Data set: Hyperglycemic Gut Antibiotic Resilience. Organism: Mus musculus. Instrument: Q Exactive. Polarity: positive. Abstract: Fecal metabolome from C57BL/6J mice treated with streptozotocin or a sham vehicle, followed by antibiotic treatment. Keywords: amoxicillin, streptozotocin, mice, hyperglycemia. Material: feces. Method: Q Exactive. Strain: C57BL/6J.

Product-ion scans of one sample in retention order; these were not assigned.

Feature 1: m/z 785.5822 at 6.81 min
top [60-100%] at m/z 357.2736.
mid [5-25%] at m/z 95.0843 81.0688 107.0841 135.1150 339.2634 121.0996 109.0998 133.0994 119.0839 147.1148 93.0686 161.1303 105.0685.

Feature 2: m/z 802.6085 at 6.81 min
top [60-100%] at m/z 357.2737.
mid [5-25%] at m/z 375.2834 81.0688 410.3208 95.0842 339.2643 147.1151 373.2680 107.0842 93.0686 215.1767 161.1305 135.1148 133.0995.

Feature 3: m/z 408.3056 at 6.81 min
top [60-100%] at m/z 355.2578.
high [25-60%] at m/z 373.2681 337.2476.
mid [5-25%] at m/z 107.0478 119.0840 133.0993 213.1608 81.0688 107.0841 95.0841 145.0995 105.0685 93.0686 408.3050.

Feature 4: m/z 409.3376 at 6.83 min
top [60-100%] at m/z 84.0796.
high [25-60%] at m/z 409.3384.
mid [5-25%] at m/z 356.2615 130.0845 355.2580 374.2716 346.3052 81.0688.
low [0-5%] at m/z 95.0842 338.2517 373.2683 67.0535 147.1115 93.0687.

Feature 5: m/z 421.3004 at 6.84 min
top [60-100%] at m/z 107.0477.
high [25-60%] at m/z 168.0998.
mid [5-25%] at m/z 403.2886 149.0944 133.0629 178.0838 110.0698 221.1255.
low [0-5%] at m/z 151.0739 156.0744 95.0842 109.1001 57.0694 105.0686.

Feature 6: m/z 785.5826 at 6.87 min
top [60-100%] at m/z 357.2738.
mid [5-25%] at m/z 81.0688 95.0843 107.0842 339.2640 135.1152 121.0995 133.0996 93.0687 109.0998 215.1767 147.1149 149.1306 161.1305.

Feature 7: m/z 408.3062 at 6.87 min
top [60-100%] at m/z 355.2584.
high [25-60%] at m/z 373.2686 107.0478 337.2485.
mid [5-25%] at m/z 81.0689 145.0996 107.0840 95.0843 168.1001 105.0684 408.3003 119.0842 133.0997 159.1147.

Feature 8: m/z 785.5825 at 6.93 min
top [60-100%] at m/z 357.2735.
mid [5-25%] at m/z 81.0688 95.0842 339.2637 107.0841 135.1150 121.0996 109.0997 93.0686 161.1305 133.0995 119.0839 147.1149 215.1764.

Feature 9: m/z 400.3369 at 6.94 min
top [60-100%] at m/z 85.0273.
high [25-60%] at m/z 400.3366.
mid [5-25%] at m/z 60.0802.
low [0-5%] at m/z 341.2618 133.0590 57.0330 144.1003 71.0846.

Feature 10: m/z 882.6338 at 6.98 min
top [60-100%] at m/z 473.3193 357.2737.
high [25-60%] at m/z 175.1461 193.1558 121.0997.
mid [5-25%] at m/z 177.1613 95.0843 81.0689 107.0841 133.0992 119.0839 409.3039 187.1454 173.1302.

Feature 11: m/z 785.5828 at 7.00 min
top [60-100%] at m/z 357.2735.
mid [5-25%] at m/z 81.0688 95.0843 339.2637 107.0839 147.1148 121.0994 135.1151 215.1760 105.0685 109.0994 119.0843 133.0995 149.1305.

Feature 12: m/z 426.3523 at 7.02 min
top [60-100%] at m/z 85.0272.
high [25-60%] at m/z 426.3518.
mid [5-25%] at m/z 355.2576 60.0802 285.2383 373.2671.
low [0-5%] at m/z 95.0843 69.0691 81.0686 57.0330 107.0842 149.0943 57.0693 93.0687.

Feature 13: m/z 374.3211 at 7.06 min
top [60-100%] at m/z 330.3107 356.2608 120.0794.
high [25-60%] at m/z 164.1049 105.0685 107.0719 95.0843 67.0535 145.0999 91.0531.
mid [5-25%] at m/z 220.2389 119.0833 205.9869 168.9386.

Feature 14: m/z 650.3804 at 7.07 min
top [60-100%] at m/z 439.3146 177.1615.
high [25-60%] at m/z 95.0843 121.0997.
mid [5-25%] at m/z 149.1304 199.1453 159.1149 189.1616 119.0837 109.0995 133.0992 107.0838 161.1305 203.1766.

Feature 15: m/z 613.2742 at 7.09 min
top [60-100%] at m/z 462.2606 126.0202.
high [25-60%] at m/z 480.2707 498.2818 337.2477.
mid [5-25%] at m/z 209.1296 319.2374 227.1400 516.2917 199.1454 208.0610 159.1145 145.0992 213.1607.

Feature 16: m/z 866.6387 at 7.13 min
top [60-100%] at m/z 457.3242 357.2734.
high [25-60%] at m/z 149.0941.
mid [5-25%] at m/z 81.0688 175.1459 95.0843 109.0997 107.0841 133.0992 121.0995 145.0993 119.0841 147.1149 135.1150.

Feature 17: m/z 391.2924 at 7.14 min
top [60-100%] at m/z 152.1051 117.0684 91.0531.
high [25-60%] at m/z 373.2778.
mid [5-25%] at m/z 355.2580 309.2531 162.0889 145.0996 151.0737 81.0689 95.0843 107.0841 105.0686 134.0944.

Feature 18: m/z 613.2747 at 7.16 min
top [60-100%] at m/z 462.2606 126.0202.
high [25-60%] at m/z 480.2709 498.2812 337.2475.
mid [5-25%] at m/z 209.1297 319.2375 227.1400 516.2912 159.1146 199.1453 107.0841 208.0608 157.0989.

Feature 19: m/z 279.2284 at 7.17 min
top [60-100%] at m/z 219.0539.
high [25-60%] at m/z 201.0436.
mid [5-25%] at m/z 81.0688 95.0843 173.0491 279.2272 67.0534 109.1000.
low [0-5%] at m/z 93.0685 95.0478 69.0689 121.0994 79.0530 261.2177.

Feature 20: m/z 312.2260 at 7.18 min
top [60-100%] at m/z 98.9828.
mid [5-25%] at m/z 155.0447 211.1062 267.1674 95.0845 81.0688 67.0534.
low [0-5%] at m/z 69.0690 57.0693 82.0722 55.0537 107.0842 109.0998 79.0533.

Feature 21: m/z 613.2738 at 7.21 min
top [60-100%] at m/z 462.2608 126.0203.
high [25-60%] at m/z 480.2711 498.2817 337.2474.
mid [5-25%] at m/z 209.1298 319.2377 516.2903 227.1400 208.0613 199.1456 157.0991 159.1147 105.0685.

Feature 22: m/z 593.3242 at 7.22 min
top [60-100%] at m/z 301.1506.
high [25-60%] at m/z 180.0995.
mid [5-25%] at m/z 273.1560 593.3208 302.1544.
low [0-5%] at m/z 467.2344 305.1821 299.1357 120.0791 167.0918 259.1402 138.0894 241.1306 344.1680.

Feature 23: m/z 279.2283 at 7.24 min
top [60-100%] at m/z 219.0539.
high [25-60%] at m/z 201.0436.
mid [5-25%] at m/z 173.0492 81.0688 279.2277 67.0534 95.0843.
low [0-5%] at m/z 95.0479 109.0998 171.0335 107.0843 149.0213 93.0687 121.0995.

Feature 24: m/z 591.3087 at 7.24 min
top [60-100%] at m/z 301.1505.
high [25-60%] at m/z 180.0993 466.2261 303.1658.
mid [5-25%] at m/z 299.1346 273.1559 591.3056 124.0742 467.2326 343.1589.
low [0-5%] at m/z 241.1307 242.1381 301.1155 84.0797.

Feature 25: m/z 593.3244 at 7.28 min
top [60-100%] at m/z 301.1506.
high [25-60%] at m/z 180.0994.
mid [5-25%] at m/z 593.3251 273.1555 344.1674 302.1532 120.0793.
low [0-5%] at m/z 467.2329 468.2386 343.1592 241.1305 285.1538 227.1139 105.0682.

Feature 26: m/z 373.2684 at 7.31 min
top [60-100%] at m/z 149.0942.
mid [5-25%] at m/z 355.2583 93.0686 81.0689 121.0996 95.0844 105.0685 145.0994 151.0732.
low [0-5%] at m/z 67.0534 72.0435 373.2688 107.0842 91.0530.

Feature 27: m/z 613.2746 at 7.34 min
top [60-100%] at m/z 462.2607 126.0203.
high [25-60%] at m/z 480.2709 498.2813 337.2477.
mid [5-25%] at m/z 209.1298 319.2375 516.2922 227.1402 159.1147 145.0992 213.1608 208.0610 157.0991.

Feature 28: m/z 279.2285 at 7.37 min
top [60-100%] at m/z 219.0539.
high [25-60%] at m/z 201.0436.
mid [5-25%] at m/z 173.0490 81.0688 95.0842 279.2276 67.0534.
low [0-5%] at m/z 95.0480 109.0998 171.0340 79.0532 107.0840 93.0686 77.0377.

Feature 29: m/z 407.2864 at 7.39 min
top [60-100%] at m/z 107.0478.
high [25-60%] at m/z 168.0998.
mid [5-25%] at m/z 389.2739 151.0733 133.0631 95.0843 112.9983 215.1034 81.0687.
low [0-5%] at m/z 407.2842 67.0534 133.0996 69.0689 221.1255.

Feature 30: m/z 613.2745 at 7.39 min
top [60-100%] at m/z 462.2606 126.0203.
high [25-60%] at m/z 480.2710 498.2814 337.2476.
mid [5-25%] at m/z 209.1295 319.2373 516.2910 227.1401 157.0990 199.1453 159.1147 208.0611 107.0841.

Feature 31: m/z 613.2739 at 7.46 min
top [60-100%] at m/z 462.2608 126.0203.
high [25-60%] at m/z 480.2708 498.2816 337.2476 209.1297.
mid [5-25%] at m/z 319.2374 227.1398 516.2934 159.1146 199.1454 208.0611 105.0686 157.0992.

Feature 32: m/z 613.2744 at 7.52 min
top [60-100%] at m/z 462.2607 126.0203.
high [25-60%] at m/z 480.2711 498.2816 337.2476.
mid [5-25%] at m/z 209.1297 319.2375 516.2910 227.1398 157.0990 145.0992 208.0610 213.1608 199.1457.

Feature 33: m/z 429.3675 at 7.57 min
top [60-100%] at m/z 149.0942.
high [25-60%] at m/z 151.0734.
mid [5-25%] at m/z 191.1042 177.0889 81.0688 95.0843 205.1197 121.1000 135.0788 93.0688 69.0691.
low [0-5%] at m/z 109.0996 67.0535 105.0687.

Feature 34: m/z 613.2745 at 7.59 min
top [60-100%] at m/z 462.2608 126.0204.
high [25-60%] at m/z 480.2711 498.2813 337.2477.
mid [5-25%] at m/z 209.1298 319.2375 516.2915 227.1399 199.1455 208.0610 107.0841 159.1148 81.0687.

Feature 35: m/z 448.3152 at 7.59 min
top [60-100%] at m/z 105.0685.
high [25-60%] at m/z 122.0948.
mid [5-25%] at m/z 91.0531 79.0532 93.0686 81.0688 67.0534 131.0839 117.0685 151.0737 119.0840 145.0993 107.0842 129.0682.

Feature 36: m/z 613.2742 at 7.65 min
top [60-100%] at m/z 462.2609 126.0203.
high [25-60%] at m/z 480.2711 498.2814 337.2475.
mid [5-25%] at m/z 209.1297 319.2379 227.1403 516.2900 159.1148 95.0841 157.0993 208.0612 105.0685.

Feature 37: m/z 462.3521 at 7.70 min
top [60-100%] at m/z 151.0734.
high [25-60%] at m/z 191.1042.
mid [5-25%] at m/z 205.1198 81.0689 95.0843 109.0999 123.0789 165.0889 149.0942 93.0687 135.1152 67.0535 177.0884 107.0842.

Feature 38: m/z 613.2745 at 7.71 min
top [60-100%] at m/z 462.2610 126.0203.
high [25-60%] at m/z 480.2712 337.2475 498.2817.
mid [5-25%] at m/z 209.1297 319.2379 227.1399 516.2928 208.0606 199.1454 159.1149 145.0993 157.0991.

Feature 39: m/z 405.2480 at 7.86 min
top [60-100%] at m/z 405.2480 349.1861.
high [25-60%] at m/z 203.1150 390.2202.
mid [5-25%] at m/z 333.1550 332.1598 188.1050 188.0914 304.1294 389.2169 347.1702 173.0813 334.1636 186.0892.

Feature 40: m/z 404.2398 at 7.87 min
top [60-100%] at m/z 389.2166.
mid [5-25%] at m/z 202.1199 173.0811 359.1701 404.2337 188.1048 174.0887 373.1851.
low [0-5%] at m/z 374.1895 188.0680 345.1553 333.1555 228.1353 166.0511.

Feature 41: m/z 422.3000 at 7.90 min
top [60-100%] at m/z 121.0632.
mid [5-25%] at m/z 93.0687 138.0896 91.0530 81.0688 67.0534 105.0685 422.2977 95.0843 79.0532 133.0991 119.0841 131.0838.
low [0-5%] at m/z 103.0529.

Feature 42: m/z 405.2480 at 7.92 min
top [60-100%] at m/z 405.2475 349.1859.
high [25-60%] at m/z 390.2206 203.1148 333.1555.
mid [5-25%] at m/z 332.1598 389.2178 188.0901 188.1061 304.1283 173.0811 334.1612 347.1690 202.1192.

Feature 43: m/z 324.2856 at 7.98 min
top [60-100%] at m/z 62.0594.
mid [5-25%] at m/z 324.2852 81.0688 67.0534 95.0843 109.0999.
low [0-5%] at m/z 69.0689 55.0538 93.0687 83.0843 264.2645 79.0530 306.2748 307.2580.

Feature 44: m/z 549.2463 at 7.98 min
top [60-100%] at m/z 549.2429.
mid [5-25%] at m/z 521.2468 421.2318 433.1966 493.2560 210.9749 104.1056 461.1890 405.2032.
low [0-5%] at m/z 419.2170 391.1858 61.0267 86.0954 420.2263.

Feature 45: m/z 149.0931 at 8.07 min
top [60-100%] at m/z 149.0942 79.0532.
mid [5-25%] at m/z 53.0018 120.0560 104.1384 68.8879 101.0189 123.0502 93.0691.
low [0-5%] at m/z 73.8933.

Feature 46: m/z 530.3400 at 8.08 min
top [60-100%] at m/z 133.0995.
mid [5-25%] at m/z 149.0942 189.1096 91.0530 171.0994 85.0636 57.0694 153.0888 127.0736 111.0790.
low [0-5%] at m/z 337.1959 485.2834 69.0690 81.0688.

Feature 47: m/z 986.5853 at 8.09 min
top [60-100%] at m/z 133.0994.
mid [5-25%] at m/z 149.0941 91.0530 189.1095 485.2830 171.0994 337.1958 85.0637 111.0790 57.0694 153.0890 127.0736 81.0688.
low [0-5%] at m/z 79.0531.

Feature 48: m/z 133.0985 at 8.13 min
top [60-100%] at m/z 91.0530.
high [25-60%] at m/z 133.0994.
mid [5-25%] at m/z 105.0685 104.0607.

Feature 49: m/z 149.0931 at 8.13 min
top [60-100%] at m/z 149.0943 79.0531.
mid [5-25%] at m/z 121.0269 93.0685 120.0557 60.9882 75.0532 57.0676.

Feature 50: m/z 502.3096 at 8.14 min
top [60-100%] at m/z 133.0994.
high [25-60%] at m/z 149.0941.
mid [5-25%] at m/z 91.0530 171.0993 189.1096 85.0637 57.0694 111.0789 127.0735 153.0890 81.0689 79.0531 69.0326.
low [0-5%] at m/z 69.0690.

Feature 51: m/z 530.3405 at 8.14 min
top [60-100%] at m/z 133.0994.
mid [5-25%] at m/z 149.0941 189.1096 91.0530 171.0993 85.0636 57.0694 153.0889 111.0790 81.0687 485.2834 127.0738.
low [0-5%] at m/z 79.0531 69.0690.

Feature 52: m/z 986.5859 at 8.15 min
top [60-100%] at m/z 133.0994.
mid [5-25%] at m/z 149.0941 189.1096 91.0530 485.2830 171.0993 337.1959 85.0636 57.0693 111.0790 127.0737 153.0889 79.0532.
low [0-5%] at m/z 81.0687.

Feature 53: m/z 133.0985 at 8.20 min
top [60-100%] at m/z 91.0531.
high [25-60%] at m/z 133.0995.
mid [5-25%] at m/z 105.0686 104.0608.

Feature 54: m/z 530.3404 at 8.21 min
top [60-100%] at m/z 133.0995.
high [25-60%] at m/z 149.0942.
mid [5-25%] at m/z 189.1098 91.0530 171.0994 85.0637 153.0890 57.0694 111.0791 127.0738 81.0689 485.2837.
low [0-5%] at m/z 79.0533 337.1953.

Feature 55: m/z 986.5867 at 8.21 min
top [60-100%] at m/z 133.0995.
mid [5-25%] at m/z 149.0943 91.0530 485.2831 189.1098 171.0994 337.1962 85.0637 57.0694 111.0791 153.0889 127.0737 81.0688.
low [0-5%] at m/z 69.0691.

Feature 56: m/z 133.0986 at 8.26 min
top [60-100%] at m/z 91.0530.
high [25-60%] at m/z 133.0994.
mid [5-25%] at m/z 105.0685 104.0607.

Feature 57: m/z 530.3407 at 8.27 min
top [60-100%] at m/z 133.0994.
mid [5-25%] at m/z 189.1095 149.0941 91.0530 171.0993 85.0636 57.0694 111.0790 153.0889 127.0737 485.2814.
low [0-5%] at m/z 81.0687 337.1955 69.0690.

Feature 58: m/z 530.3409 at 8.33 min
top [60-100%] at m/z 133.0995.
mid [5-25%] at m/z 189.1096 149.0942 91.0530 171.0993 85.0637 111.0790 57.0694 153.0889 127.0737 337.1964 485.2828.
low [0-5%] at m/z 81.0688 69.0690.

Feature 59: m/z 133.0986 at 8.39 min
top [60-100%] at m/z 91.0530.
high [25-60%] at m/z 133.0995.
mid [5-25%] at m/z 105.0685 104.0607.
low [0-5%] at m/z 92.0561 89.0008.

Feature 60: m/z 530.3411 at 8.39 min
top [60-100%] at m/z 133.0995.
mid [5-25%] at m/z 149.0942 189.1097 91.0530 171.0993 85.0636 127.0739 57.0694 111.0790 485.2822 153.0889.
low [0-5%] at m/z 69.0691 79.0532 337.1969.

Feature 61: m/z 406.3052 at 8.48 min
top [60-100%] at m/z 105.0685.
high [25-60%] at m/z 122.0947.
mid [5-25%] at m/z 79.0531 67.0534 91.0531 81.0688 93.0686 119.0843 95.0842 406.3044 107.0840 133.0993 55.0537.
low [0-5%] at m/z 131.0840.

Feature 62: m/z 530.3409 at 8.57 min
top [60-100%] at m/z 133.0994.
mid [5-25%] at m/z 149.0941 189.1096 91.0530 171.0993 85.0636 57.0694 127.0736 111.0789 153.0888 485.2823 81.0688.
low [0-5%] at m/z 337.1964 79.0532.

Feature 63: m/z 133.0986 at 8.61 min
top [60-100%] at m/z 91.0530.
high [25-60%] at m/z 133.0994.
mid [5-25%] at m/z 105.0684 104.0608.

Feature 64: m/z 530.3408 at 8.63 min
top [60-100%] at m/z 133.0994.
mid [5-25%] at m/z 149.0941 189.1095 91.0530 171.0993 85.0636 57.0694 153.0891 127.0737 111.0789 81.0688.
low [0-5%] at m/z 337.1961 485.2836 147.0784.

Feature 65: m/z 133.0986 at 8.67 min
top [60-100%] at m/z 91.0530.
high [25-60%] at m/z 133.0994.
mid [5-25%] at m/z 105.0685 104.0606.

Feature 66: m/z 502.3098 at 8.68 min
top [60-100%] at m/z 133.0995.
high [25-60%] at m/z 149.0942.
mid [5-25%] at m/z 91.0531 171.0995 189.1093 57.0694 85.0636 111.0789 153.0889 127.0738 81.0690.
low [0-5%] at m/z 79.0531 69.0326 105.0687.

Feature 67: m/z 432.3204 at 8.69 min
top [60-100%] at m/z 105.0685.
high [25-60%] at m/z 122.0948.
mid [5-25%] at m/z 91.0531 67.0534 79.0532 131.0838 119.0840 93.0687 432.3197 81.0689 117.0685 107.0841 95.0842 145.0994.

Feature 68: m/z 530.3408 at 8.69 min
top [60-100%] at m/z 133.0995.
mid [5-25%] at m/z 149.0941 189.1095 91.0531 171.0993 85.0636 127.0735 57.0693 111.0790.
low [0-5%] at m/z 153.0891 485.2843 337.1961 81.0687 69.0690.

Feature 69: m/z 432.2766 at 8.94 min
top [60-100%] at m/z 417.2520.
high [25-60%] at m/z 151.0750 414.3476.
mid [5-25%] at m/z 150.0672 202.1220 191.1062 387.2052 201.1137 186.0779.
low [0-5%] at m/z 373.1898 216.1020 122.0722 123.0802 361.1895.

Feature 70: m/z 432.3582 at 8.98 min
top [60-100%] at m/z 417.2519.
mid [5-25%] at m/z 414.3475 151.0750 202.1219 201.1139 387.2056 188.1071 186.0778 216.1391 373.1890.
low [0-5%] at m/z 150.0672 375.2047 216.1036 191.1062.

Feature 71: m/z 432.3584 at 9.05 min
top [60-100%] at m/z 417.2518.
mid [5-25%] at m/z 151.0749 414.3478 202.1219 105.0695 201.1136 387.2051 150.0670 186.0777 191.1064 373.1889.
low [0-5%] at m/z 216.1023 173.0832 122.0956.

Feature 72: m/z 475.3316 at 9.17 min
top [60-100%] at m/z 258.1848.
mid [5-25%] at m/z 242.1538 228.1378 215.1300 243.1586 214.1224.
low [0-5%] at m/z 188.1064 230.1534 202.1224 258.1571 216.1380 460.3010 174.0911 81.0698.

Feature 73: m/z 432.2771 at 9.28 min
top [60-100%] at m/z 417.2529 414.3487.
high [25-60%] at m/z 151.0753.
mid [5-25%] at m/z 150.0675 191.1067 105.0697 202.1225 387.2075 186.0788 122.0722.
low [0-5%] at m/z 201.1143 373.1903 361.1887 216.1012.
